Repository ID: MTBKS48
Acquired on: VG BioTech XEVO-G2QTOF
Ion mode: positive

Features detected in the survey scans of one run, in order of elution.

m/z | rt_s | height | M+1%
268.265 | 718 | 3.6e2 | -
171.151 | 719 | 4.2e2 | -
280.100 | 719 | 3.8e2 | -
196.064 | 719 | 5.8e2 | -
400.201 | 719 | 4.7e2 | -
312.328 | 719 | 6.7e2 | -
259.170 | 720 | 7.2e2 | -
400.193 | 720 | 4.0e2 | -
312.330 | 720 | 7.1e2 | -
362.240 | 720 | 3.9e2 | -
606.287 | 721 | 3.6e2 | -
787.470 | 721 | 7.2e2 | -
85.077 | 721 | 5.0e2 | -
607.290 | 722 | 4.9e2 | -
766.539 | 722 | 3.7e2 | -
814.475 | 722 | 3.6e2 | -
190.958 | 722 | 9.0e2 | -
587.470 | 722 | 5.2e2 | -
787.453 | 722 | 4.4e2 | -
815.491 | 722 | 5.0e2 | -
813.467 | 722 | 4.8e2 | -
614.497 | 722 | 5.2e2 | 28
196.063 | 722 | 5.2e2 | -
795.565 | 723 | 3.5e2 | -
821.608 | 723 | 4.3e2 | -
614.475 | 723 | 4.7e2 | -
794.550 | 723 | 5.7e2 | -
146.981 | 723 | 3.7e2 | -
794.569 | 723 | 6.4e2 | -
797.515 | 723 | 4.5e2 | -
610.198 | 723 | 7.3e2 | -
611.187 | 723 | 6.8e2 | -
85.074 | 723 | 4.5e2 | -
639.216 | 723 | 4.0e2 | -
614.489 | 723 | 7.5e2 | -
236.963 | 723 | 4.1e2 | -
638.210 | 724 | 6.3e2 | -
339.345 | 724 | 5.4e2 | -
280.094 | 724 | 4.3e2 | -
279.098 | 724 | 9.4e2 | 28
